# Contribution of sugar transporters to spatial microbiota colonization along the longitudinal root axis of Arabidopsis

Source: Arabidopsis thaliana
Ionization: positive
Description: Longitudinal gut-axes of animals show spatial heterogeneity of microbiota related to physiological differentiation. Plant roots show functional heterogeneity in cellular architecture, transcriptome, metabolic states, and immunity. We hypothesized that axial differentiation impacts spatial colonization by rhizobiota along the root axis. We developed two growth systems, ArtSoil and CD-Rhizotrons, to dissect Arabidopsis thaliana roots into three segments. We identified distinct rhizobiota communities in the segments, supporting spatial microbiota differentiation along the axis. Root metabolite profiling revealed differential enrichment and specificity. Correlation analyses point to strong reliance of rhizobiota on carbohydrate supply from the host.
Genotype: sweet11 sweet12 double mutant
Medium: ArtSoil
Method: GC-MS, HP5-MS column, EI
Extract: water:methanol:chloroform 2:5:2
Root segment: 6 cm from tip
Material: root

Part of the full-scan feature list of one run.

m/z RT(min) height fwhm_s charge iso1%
128.0 15.54 1.6e3 3 - -
160.1 15.54 2.2e3 2 - -
286.2 15.54 1.1e4 2 1 22
102.0 15.55 1.7e3 4 - -
333.1 15.55 1.5e4 2 1 34
103.0 15.55 1.2e4 3 1 12
307.1 15.55 6.7e3 2 1 24
129.0 15.55 5.7e3 3 - -
157.0 15.55 4.3e3 2 - -
229.1 15.55 3.9e3 2 - -
435.2 15.55 3.9e3 2 - -
143.0 15.55 3.8e3 2 - -
291.1 15.55 2.4e3 2 - -
278.1 15.55 2.1e3 2 - -
220.0 15.55 2.0e3 1 - -
332.1 15.55 1.6e3 2 - -
189.0 15.56 7.5e3 2 - -
277.1 15.56 6.3e3 2 - -
433.2 15.56 6.0e3 2 1 40
359.1 15.56 5.6e3 2 1 31
191.0 15.56 4.9e3 3 - -
331.1 15.56 4.1e3 2 - -
345.1 15.56 2.3e3 2 - -
245.1 15.56 2.1e3 2 - -
436.1 15.56 2.0e3 2 1 43
190.0 15.56 1.8e3 2 - -
297.1 15.57 3.6e3 2 1 26
222.0 15.58 4.2e3 2 - -
221.1 15.58 1.5e4 2 - -
295.1 15.58 7.0e3 2 1 33
281.0 15.58 6.3e3 2 1 28
355.0 15.58 2.1e3 2 1 37
369.1 15.59 3.1e3 2 1 41
223.0 15.59 2.0e3 2 - -
246.1 15.61 2.2e3 2 - -
290.0 15.61 1.8e3 2 - -
82.1 15.63 5.7e3 2 - -
110.1 15.63 2.7e3 2 - -
80.1 15.63 2.3e3 3 - -
163.0 15.63 1.9e3 2 - -
142.0 15.63 1.9e3 2 - -
102.0 15.63 1.6e3 2 - -
61.0 15.64 1.4e4 2 1 9
105.0 15.64 1.3e4 2 1 16
109.1 15.64 1.3e4 2 - -
299.2 15.64 1.2e4 2 1 28
89.0 15.64 1.2e4 2 - -
85.1 15.64 1.1e4 2 - -
99.1 15.64 1.1e4 2 - -
227.1 15.64 1.1e4 2 1 24
215.1 15.64 1.1e4 2 - -
70.1 15.64 1.0e4 2 - -
188.1 15.64 1.0e4 2 - -
173.1 15.64 9.6e3 2 - -
112.1 15.64 9.1e3 2 - -
213.1 15.64 9.0e3 2 1 16
241.1 15.64 8.0e3 2 1 25
135.1 15.64 7.6e3 2 1 17
283.2 15.64 7.6e3 2 1 27
93.0 15.64 7.5e3 2 - -
157.0 15.64 7.1e3 2 1 19
199.1 15.64 6.8e3 2 - -
195.1 15.64 6.6e3 2 - -
96.1 15.64 6.6e3 2 - -
121.1 15.64 6.5e3 2 - -
101.0 15.64 6.4e3 2 - -
174.1 15.64 6.2e3 2 - -
327.2 15.64 6.2e3 2 - -
107.1 15.64 6.2e3 2 - -
255.1 15.64 5.8e3 1 1 27
154.1 15.64 5.7e3 2 - -
68.1 15.64 5.5e3 2 - -
125.1 15.64 5.2e3 2 - -
91.0 15.64 5.1e3 2 - -
126.0 15.64 4.9e3 2 - -
87.0 15.64 4.9e3 2 - -
86.1 15.64 4.7e3 2 - -
182.1 15.64 4.1e3 2 - -
113.0 15.64 4.0e3 2 - -
311.2 15.64 3.7e3 2 - -
216.1 15.64 3.6e3 2 - -
153.1 15.64 3.3e3 1 - -
209.1 15.64 3.3e3 2 - -
139.1 15.64 3.2e3 2 - -
155.0 15.64 2.9e3 2 - -
88.0 15.64 2.6e3 2 - -
168.1 15.64 2.4e3 2 - -
167.1 15.64 2.4e3 2 - -
141.0 15.64 2.3e3 2 - -
90.0 15.64 2.3e3 2 - -
196.1 15.64 2.2e3 2 - -
238.1 15.64 1.7e3 2 - -
115.0 15.64 5.9e3 2 - -
123.1 15.64 5.3e3 2 - -
140.1 15.64 3.0e3 2 - -
181.1 15.64 2.1e3 2 - -
297.1 15.64 1.9e3 1 1 24
169.0 15.64 1.7e3 2 - -
282.1 15.70 4.1e3 2 1 31
238.1 15.70 2.0e3 2 - -
333.1 15.71 5.0e3 2 1 35
292.1 15.71 4.2e3 2 1 34
319.1 15.71 3.6e3 4 1 34
306.1 15.71 1.8e3 2 - -
305.1 15.71 4.1e3 2 - -
205.1 15.71 3.7e3 4 - -
217.1 15.71 6.7e3 4 - -
201.1 15.73 2.6e3 2 - -
234.0 15.73 9.8e3 2 1 24
264.1 15.74 5.7e3 2 1 25
206.0 15.74 4.3e3 1 - -
220.1 15.74 1.9e3 2 - -
204.0 15.74 7.6e3 2 - -
219.1 15.75 2.4e3 2 - -
203.0 15.75 2.2e3 2 - -
335.2 15.75 3.0e3 2 - -
350.2 15.75 2.3e3 2 1 25
146.0 15.75 2.1e3 3 - -
143.0 15.79 3.3e3 2 - -
144.0 15.79 2.1e3 2 - -
232.0 15.79 1.7e3 2 - -
218.0 15.80 2.0e3 3 - -
102.0 15.87 1.7e3 2 - -
289.1 15.87 1.7e3 2 - -
155.0 15.88 2.6e3 1 - -
128.0 15.88 2.0e3 3 - -
156.1 15.88 4.9e3 2 - -
221.0 15.88 2.9e3 2 - -
354.1 15.89 4.0e3 1 1 32
333.1 15.92 3.1e3 2 1 35
132.0 15.93 1.8e3 4 - -
101.0 15.94 2.6e3 3 - -
190.0 15.94 2.2e3 3 - -
116.0 15.94 2.0e3 3 - -
100.0 15.94 7.2e3 3 - -
359.1 15.94 3.7e3 2 1 37
188.0 15.94 2.0e3 3 - -
189.1 15.94 1.1e4 2 1 19
243.0 15.94 3.6e3 3 - -
374.1 15.94 3.2e3 2 1 37
173.0 15.94 2.0e3 2 - -
171.0 15.94 1.8e3 4 - -
129.0 15.95 2.6e3 4 - -
258.1 16.00 3.6e3 1 - -
383.1 16.00 2.4e3 2 - -
217.0 16.02 3.2e3 4 - -
187.0 16.02 3.6e3 2 - -
308.1 16.05 8.8e3 2 1 29
146.0 16.05 3.6e3 2 - -
338.1 16.06 2.2e3 1 1 28
320.0 16.11 2.3e3 2 - -
204.0 16.12 2.2e3 3 - -
327.2 16.17 1.8e3 2 - -
319.1 16.17 1.6e3 2 - -
104.0 16.23 1.6e3 2 - -
129.0 16.24 1.5e4 2 - -
320.1 16.24 1.4e4 2 1 30
133.0 16.24 1.4e4 2 - -
367.2 16.24 1.2e4 2 1 37
149.0 16.24 1.1e4 3 1 15
291.1 16.24 9.6e3 2 1 32
205.1 16.24 7.9e3 2 - -
393.2 16.24 6.6e3 2 1 40
293.1 16.24 5.8e3 2 1 30
441.1 16.24 4.3e3 2 1 44
189.0 16.24 4.3e3 2 - -
130.0 16.24 3.5e3 3 - -
456.2 16.24 3.4e3 2 1 47
190.1 16.24 2.8e3 2 - -
72.0 16.24 2.8e3 2 - -
157.0 16.24 2.6e3 2 - -
230.1 16.24 2.4e3 2 - -
177.0 16.24 2.4e3 2 - -
161.0 16.24 2.3e3 2 - -
203.0 16.24 2.3e3 2 - -
509.2 16.24 1.7e3 2 1 39
382.1 16.24 1.6e3 2 - -
432.2 16.25 1.5e4 2 - -
433.2 16.25 1.3e4 2 1 47
103.0 16.25 1.2e4 2 - -
507.2 16.25 5.2e3 2 1 48
143.0 16.25 3.9e3 2 1 19
243.1 16.25 3.4e3 2 1 28
343.1 16.25 3.3e3 3 1 34
206.1 16.25 2.8e3 2 - -
419.1 16.25 2.7e3 2 - -
231.0 16.25 2.0e3 2 - -
135.0 16.25 1.8e3 3 - -
417.1 16.25 1.8e3 3 1 41
295.1 16.26 4.2e3 2 - -
429.1 16.26 8.4e3 2 1 45
415.0 16.26 5.8e3 2 1 38
401.0 16.26 4.1e3 2 1 38
327.0 16.26 3.4e3 2 1 32
324.9 16.26 2.8e3 2 1 31
296.0 16.26 1.8e3 2 - -
341.0 16.27 7.3e3 2 1 31
503.1 16.27 4.8e3 2 - -
504.1 16.27 2.9e3 2 - -
398.9 16.27 1.9e3 2 - -
460.9 16.27 1.9e3 2 - -
505.1 16.27 1.7e3 2 1 51
131.0 16.29 9.7e3 4 1 17
117.0 16.36 5.9e3 2 1 13
132.0 16.36 3.0e3 2 - -
145.0 16.36 2.1e3 2 - -
327.2 16.36 5.4e3 2 1 27
129.0 16.36 2.8e3 2 - -
157.0 16.43 1.9e3 2 - -
319.1 16.44 1.3e4 2 - -
205.1 16.44 7.4e3 2 - -
217.1 16.44 5.6e3 2 - -
320.1 16.44 4.9e3 2 - -
321.1 16.44 2.4e3 2 1 21
89.0 16.44 1.9e3 2 - -
229.0 16.44 1.7e3 2 - -
103.1 16.44 5.1e3 2 - -
97.0 16.44 2.7e3 2 - -
83.0 16.44 2.4e3 2 - -
206.0 16.44 2.1e3 2 - -
71.0 16.44 1.8e3 2 - -
357.1 16.47 1.8e3 3 1 33
290.0 16.48 3.2e3 2 - -
204.0 16.55 2.9e3 3 - -
221.0 16.56 2.5e3 3 1 27
97.0 16.59 2.6e3 3 - -
155.0 16.59 3.6e3 2 - -
139.0 16.59 3.5e3 2 1 14
83.0 16.59 2.0e3 2 - -
111.0 16.59 1.9e3 2 - -
157.1 16.60 7.3e3 2 1 17
126.0 16.60 5.5e3 2 - -
205.1 16.60 3.6e3 4 - -
229.1 16.60 2.1e3 2 - -
319.1 16.64 5.4e3 4 1 33
257.2 16.65 1.7e3 2 1 24
281.0 16.68 5.0e3 3 1 30
222.0 16.68 2.9e3 2 - -
355.0 16.68 1.6e3 2 - -
221.0 16.68 9.9e3 2 - -
295.1 16.68 5.5e3 2 - -
369.1 16.68 2.8e3 2 - -
296.0 16.68 1.9e3 2 - -
157.1 16.70 1.0e4 2 1 14
126.0 16.70 6.7e3 3 - -
155.1 16.70 5.6e3 2 - -
97.1 16.70 4.7e3 2 - -
139.1 16.70 4.6e3 2 1 14
125.0 16.70 2.0e3 2 - -
231.1 16.70 1.9e3 2 - -
108.0 16.70 1.8e3 2 - -
111.1 16.70 3.4e3 2 - -
229.1 16.70 3.4e3 2 1 27
83.1 16.70 2.9e3 3 - -
201.1 16.70 1.8e3 2 - -
215.1 16.70 1.7e3 2 - -
143.0 16.70 1.9e3 3 - -
218.1 16.75 2.4e3 4 - -
221.0 16.78 2.4e3 3 - -
157.1 16.86 1.0e4 2 1 19
97.1 16.86 8.3e3 2 - -
187.1 16.86 3.1e3 1 - -
409.1 16.86 2.5e3 2 - -
118.0 16.86 2.3e3 6 - -
213.0 16.86 1.8e3 2 - -
95.1 16.86 1.5e4 2 - -
96.1 16.86 1.2e4 2 - -
82.1 16.86 9.8e3 2 - -
145.1 16.86 9.2e3 5 - -
109.1 16.86 8.4e3 2 - -
135.1 16.86 8.4e3 1 - -
121.1 16.86 8.1e3 2 - -
80.1 16.86 7.6e3 2 - -
83.1 16.86 7.4e3 2 - -
68.1 16.86 7.3e3 2 - -
178.1 16.86 7.0e3 2 - -
93.1 16.86 6.9e3 2 - -
94.0 16.86 6.0e3 2 - -
220.2 16.86 5.8e3 2 - -
107.0 16.86 5.3e3 2 - -
155.1 16.86 5.3e3 2 - -
164.1 16.86 5.2e3 2 - -
123.1 16.86 5.2e3 2 - -
74.1 16.86 4.9e3 6 - -
122.1 16.86 4.4e3 1 - -
229.1 16.86 4.1e3 2 - -
163.1 16.86 3.8e3 1 - -
124.1 16.86 3.7e3 2 - -
137.1 16.86 3.5e3 2 - -
139.1 16.86 3.4e3 2 - -
151.1 16.86 3.2e3 2 - -
138.1 16.86 3.1e3 2 - -
177.0 16.86 2.5e3 2 - -
352.2 16.86 2.4e3 2 1 38
165.1 16.86 2.2e3 2 - -
179.0 16.86 2.2e3 1 - -
215.0 16.86 2.1e3 2 - -
166.1 16.86 2.0e3 2 - -
85.0 16.86 1.8e3 6 - -
231.0 16.86 1.7e3 2 - -
99.0 16.86 1.7e3 6 - -
92.0 16.86 1.6e3 2 - -
71.0 16.86 1.6e3 6 - -
262.2 16.87 1.5e4 1 1 21
150.1 16.87 8.3e3 2 - -
110.1 16.87 7.1e3 2 - -
136.1 16.87 6.6e3 1 - -
94.1 16.87 6.2e3 2 - -
108.1 16.87 5.0e3 2 - -
111.1 16.87 4.5e3 2 - -
173.1 16.87 3.3e3 2 - -
201.1 16.87 2.8e3 2 - -
234.2 16.87 2.6e3 2 - -
152.1 16.87 2.5e3 3 - -
61.0 16.87 2.3e3 6 - -
125.0 16.87 1.9e3 3 - -
89.0 16.87 1.8e3 6 - -
98.1 16.89 4.8e3 2 - -
132.0 16.89 4.7e3 5 - -
185.0 16.89 2.8e3 5 - -
84.0 16.89 4.2e3 3 - -
222.2 16.89 3.9e3 2 - -
264.2 16.89 3.9e3 2 1 30
199.1 16.89 3.8e3 5 - -
180.1 16.90 2.6e3 2 - -
354.2 16.90 2.4e3 2 - -
160.0 16.91 2.6e3 2 - -
130.0 16.91 3.7e3 6 - -
93.1 16.92 1.4e4 1 - -
108.1 16.92 1.3e4 2 - -
67.1 16.92 1.2e4 2 - -
149.1 16.92 1.2e4 2 - -
80.1 16.92 1.1e4 2 - -
107.1 16.92 9.8e3 2 - -
122.1 16.92 6.3e3 1 - -
105.0 16.92 6.0e3 2 - -
163.1 16.92 4.4e3 2 - -
173.1 16.92 4.1e3 2 - -
150.1 16.92 3.6e3 2 - -
106.0 16.92 2.9e3 2 - -
218.1 16.92 2.6e3 5 - -
164.1 16.92 2.4e3 1 - -
92.0 16.92 2.3e3 2 - -
192.0 16.92 1.8e3 1 - -
321.1 16.92 1.7e3 2 - -
129.0 16.92 1.5e4 6 - -
131.0 16.92 1.0e4 4 - -
335.2 16.92 1.0e4 2 1 28
135.1 16.92 9.0e3 1 - -
121.1 16.92 8.9e3 1 - -
91.0 16.92 8.7e3 2 - -
94.1 16.92 8.2e3 2 - -
119.0 16.92 5.6e3 2 - -
136.1 16.92 4.5e3 2 - -
350.2 16.92 2.6e3 1 1 37
161.0 16.92 2.6e3 2 - -
143.0 16.92 2.5e3 6 - -
204.0 16.92 2.3e3 2 - -
162.0 16.92 1.9e3 2 - -
120.0 16.92 1.8e3 2 - -
175.0 16.92 1.7e3 2 - -
243.0 16.92 1.7e3 4 - -
116.0 16.92 2.8e3 6 - -
146.1 16.92 2.5e3 6 - -
171.0 16.92 2.2e3 4 - -
357.1 16.93 3.3e3 1 1 26
101.0 16.93 2.7e3 3 - -
299.1 16.93 2.4e3 2 - -
227.1 16.93 1.7e3 3 - -
339.3 16.94 1.4e4 2 1 27
262.1 16.96 2.8e3 2 - -
217.1 16.97 9.0e3 2 - -
364.2 16.97 3.2e3 2 - -
305.1 16.97 2.4e3 2 - -
189.0 16.97 2.4e3 2 - -
365.1 16.97 1.7e3 2 - -
394.2 16.97 2.6e3 2 - -
393.2 16.97 1.9e3 2 - -
221.0 16.98 2.5e3 6 - -
372.2 16.99 3.1e3 2 1 36
84.1 17.05 1.5e4 2 - -
215.1 17.05 1.3e4 1 1 23
105.0 17.05 1.3e4 2 - -
70.1 17.05 9.7e3 2 - -
96.1 17.05 6.9e3 2 - -
107.1 17.05 6.9e3 2 - -
339.3 17.05 4.6e3 2 - -
87.0 17.05 4.3e3 2 - -
139.1 17.05 3.8e3 1 - -
100.0 17.05 2.8e3 2 - -
106.0 17.05 2.2e3 2 - -
266.2 17.05 2.2e3 2 - -
325.2 17.05 2.0e3 2 - -
163.1 17.05 2.0e3 2 - -
124.1 17.05 1.7e3 2 - -
72.1 17.06 1.4e4 2 - -
85.1 17.06 1.4e4 2 - -
241.1 17.06 1.3e4 2 - -
109.1 17.06 1.3e4 2 - -
89.0 17.06 1.3e4 2 - -
